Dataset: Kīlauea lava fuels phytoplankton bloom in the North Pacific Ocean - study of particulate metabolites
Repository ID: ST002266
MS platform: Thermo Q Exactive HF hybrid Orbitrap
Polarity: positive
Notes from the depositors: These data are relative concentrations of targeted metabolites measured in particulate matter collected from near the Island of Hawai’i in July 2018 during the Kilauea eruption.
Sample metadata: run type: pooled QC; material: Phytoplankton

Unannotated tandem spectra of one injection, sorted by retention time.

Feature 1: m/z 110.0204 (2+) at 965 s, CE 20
+ <5%: 67.055,86.007,89.507,95.012,105.573,106.911,154.990 | ++ 5-20%: 77.999,86.506,96.010,110.020,131.974 | +++ 20-50%: 98.512,113.964 | ++++ >50%: 87.005

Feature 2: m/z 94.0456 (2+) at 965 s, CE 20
+ <5%: 62.024,94.046,100.025,118.035 | ++ 5-20%: 91.543 | +++ 20-50%: 80.035,82.538 | ++++ >50%: 71.030

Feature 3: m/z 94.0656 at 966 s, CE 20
+ <5%: 62.025 | +++ 20-50%: 80.035,94.066 | ++++ >50%: 71.030

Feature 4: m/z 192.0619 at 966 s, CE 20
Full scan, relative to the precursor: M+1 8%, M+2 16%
++ 5-20%: 50.973,80.949,110.009,117.027,119.049,131.033,153.846 | +++ 20-50%: 146.030,151.035 | ++++ >50%: 128.019

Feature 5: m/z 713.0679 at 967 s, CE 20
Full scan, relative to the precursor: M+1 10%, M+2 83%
++++ >50%: 79.105,140.881,160.010,273.014,340.048,423.743,580.431,580.795

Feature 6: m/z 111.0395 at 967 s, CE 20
+ <5%: 77.999,90.009,91.934,106.015 | ++ 5-20%: 88.005,97.010 | +++ 20-50%: 96.010 | ++++ >50%: 87.005

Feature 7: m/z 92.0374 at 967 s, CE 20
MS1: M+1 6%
++ 5-20%: 58.980,66.022,76.883,92.037 | +++ 20-50%: 65.027 | ++++ >50%: 52.019

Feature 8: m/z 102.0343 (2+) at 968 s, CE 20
+ <5%: 55.055,60.065,60.082,74.097,76.516,90.526 | ++ 5-20%: 56.966,60.045,67.511,74.061,79.018,88.024 | ++++ >50%: 59.061

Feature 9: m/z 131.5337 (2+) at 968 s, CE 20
+++ 20-50%: 53.337,53.908,60.128,61.341,68.383,76.609,84.727,85.728,96.112,98.015,102.019,106.292,168.861,186.883,196.634 | ++++ >50%: 222.637,222.651

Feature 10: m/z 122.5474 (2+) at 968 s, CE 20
++ 5-20%: 52.355,53.934,96.504,156.655 | +++ 20-50%: 82.014,118.035,222.629,222.646,222.657 | ++++ >50%: 100.025

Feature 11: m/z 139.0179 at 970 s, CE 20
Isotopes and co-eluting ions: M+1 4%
+++ 20-50%: 127.881 | ++++ >50%: 56.966,80.948

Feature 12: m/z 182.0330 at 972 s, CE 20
+ <5%: 64.896,95.050,118.103,129.865,178.867 | ++ 5-20%: 99.980,116.972,121.068,139.988,149.099,182.033 | +++ 20-50%: 141.006 | ++++ >50%: 117.991,136.001,159.017

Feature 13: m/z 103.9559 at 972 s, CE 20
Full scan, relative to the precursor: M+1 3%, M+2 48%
++ 5-20%: 70.972,75.076 | +++ 20-50%: 60.082 | ++++ >50%: 58.066,62.930

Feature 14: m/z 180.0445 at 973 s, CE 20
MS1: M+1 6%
++ 5-20%: 80.948,84.938,116.002,121.065,137.964,156.975,167.859 | +++ 20-50%: 56.966,97.992 | ++++ >50%: 155.975

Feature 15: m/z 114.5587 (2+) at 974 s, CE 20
++ 5-20%: 51.478,55.093,68.221,72.081,134.964,152.941,173.039 | +++ 20-50%: 69.071,72.938,79.055,96.081,219.385 | ++++ >50%: 219.372

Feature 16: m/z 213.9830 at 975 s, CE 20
+ <5%: 72.081,95.050 | ++ 5-20%: 57.071 | ++++ >50%: 141.000,158.027

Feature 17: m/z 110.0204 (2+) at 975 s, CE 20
+ <5%: 52.857,56.783,67.476,73.400,76.991,82.872,86.506,89.507,95.012,97.515,98.641,101.593,121.961,160.897,178.810 | ++ 5-20%: 77.999,86.007,96.010,110.020,131.974,154.990 | +++ 20-50%: 98.512,113.964 | ++++ >50%: 87.005

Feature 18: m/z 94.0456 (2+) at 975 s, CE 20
+ <5%: 62.024,100.025,118.035 | ++ 5-20%: 91.543,94.045 | +++ 20-50%: 80.035,82.538 | ++++ >50%: 71.030

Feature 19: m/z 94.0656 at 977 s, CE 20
+ <5%: 62.024 | +++ 20-50%: 80.035,94.066 | ++++ >50%: 71.030

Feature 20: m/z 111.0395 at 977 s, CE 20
+ <5%: 99.014,99.868 | ++ 5-20%: 77.999,88.005,96.010,97.010 | ++++ >50%: 87.005

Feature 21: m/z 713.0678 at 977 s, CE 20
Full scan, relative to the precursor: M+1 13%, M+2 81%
++++ >50%: 55.052,57.940,86.974,112.032,151.980,163.130,280.124,338.718,632.221

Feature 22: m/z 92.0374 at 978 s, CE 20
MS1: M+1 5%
++ 5-20%: 65.027 | ++++ >50%: 52.019

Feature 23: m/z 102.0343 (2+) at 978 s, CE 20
+ <5%: 60.064,60.082,67.511,74.097,90.526 | ++ 5-20%: 56.966,60.045,74.061,79.019,88.024 | ++++ >50%: 59.061

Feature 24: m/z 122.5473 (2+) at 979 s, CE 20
++ 5-20%: 54.190,59.992,68.339,75.196,76.699,80.214,82.014,82.199,86.635,93.191,94.347,101.920,102.207,106.458,132.945,146.329,174.868,195.680,239.966 | +++ 20-50%: 118.035 | ++++ >50%: 100.025,219.723

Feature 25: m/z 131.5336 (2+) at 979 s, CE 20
+++ 20-50%: 59.988,63.567,68.173,68.310,80.464,81.471,86.655,87.810,115.595,123.726,125.904,142.992,167.646,178.511,213.501 | ++++ >50%: 91.030,222.637,222.651

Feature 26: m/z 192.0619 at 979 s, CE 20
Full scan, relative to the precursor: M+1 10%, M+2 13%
++ 5-20%: 72.979,80.948,85.984,86.863,110.009,150.026,151.035,182.145 | +++ 20-50%: 146.030 | ++++ >50%: 128.019

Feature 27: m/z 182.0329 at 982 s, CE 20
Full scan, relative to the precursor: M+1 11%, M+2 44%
+ <5%: 72.053,105.045,121.068,145.125 | ++ 5-20%: 99.980,116.972,139.988,149.099,182.033 | ++++ >50%: 117.991,136.001,141.006,159.017

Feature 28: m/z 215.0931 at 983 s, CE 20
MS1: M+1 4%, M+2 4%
+ <5%: 72.081,95.050,142.004,215.093 | ++ 5-20%: 57.071,159.031 | ++++ >50%: 141.000,158.027

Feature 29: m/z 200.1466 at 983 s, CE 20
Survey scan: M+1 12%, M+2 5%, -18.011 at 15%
+ <5%: 64.016,76.929,80.948,100.076,153.976,158.027,158.962,158.981,176.972,176.992,177.931 | ++ 5-20%: 74.097,117.955,135.965,141.000 | ++++ >50%: 200.146

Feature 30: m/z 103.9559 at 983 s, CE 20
++ 5-20%: 58.948,89.932,96.062 | ++++ >50%: 58.066,60.081,62.930

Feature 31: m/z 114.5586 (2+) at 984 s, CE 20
+++ 20-50%: 51.280,52.462,56.418,58.491,58.713,64.901,68.880,68.959,76.234,82.182,90.834,96.040,103.841,180.963,193.820,222.632,222.660 | ++++ >50%: 69.071,72.082,72.938,79.055,96.081,222.649

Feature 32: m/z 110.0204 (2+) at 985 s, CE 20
+ <5%: 53.994,56.482,66.073,67.055,81.071,86.506,91.968,128.415,154.990,205.760,205.959,216.380 | ++ 5-20%: 77.999,86.007,96.010,110.021,131.974 | +++ 20-50%: 98.512,113.964 | ++++ >50%: 87.005

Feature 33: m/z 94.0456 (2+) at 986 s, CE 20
+ <5%: 62.024,118.035 | ++ 5-20%: 91.543,100.025 | +++ 20-50%: 80.035,82.538 | ++++ >50%: 71.030

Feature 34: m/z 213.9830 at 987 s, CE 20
+ <5%: 72.081,95.050 | ++ 5-20%: 57.071 | ++++ >50%: 141.000,158.027

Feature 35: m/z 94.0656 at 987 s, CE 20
+ <5%: 62.025 | +++ 20-50%: 80.035 | ++++ >50%: 71.030,94.066

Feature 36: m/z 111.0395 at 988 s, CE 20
+ <5%: 50.007,55.055,70.066,99.014 | ++ 5-20%: 77.999,88.005,96.010,97.010 | ++++ >50%: 87.005

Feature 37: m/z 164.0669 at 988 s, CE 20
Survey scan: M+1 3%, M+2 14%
+ <5%: 113.964 | ++ 5-20%: 82.014,105.034,141.051 | +++ 20-50%: 118.035,123.040 | ++++ >50%: 100.025

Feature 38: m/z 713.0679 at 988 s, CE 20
++++ >50%: 72.078,104.879,111.892,310.387,340.047,420.000,424.655,424.690,463.378

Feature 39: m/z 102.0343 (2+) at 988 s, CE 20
+ <5%: 60.064,67.510,74.097,84.089 | ++ 5-20%: 56.966,60.045,74.061,79.019,88.024 | ++++ >50%: 59.061

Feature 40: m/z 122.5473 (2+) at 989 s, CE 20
++ 5-20%: 51.925,67.861,73.030,104.661,107.262,112.968,119.766,125.275,141.011,167.193 | +++ 20-50%: 222.634,222.659 | ++++ >50%: 100.025,118.035,222.649
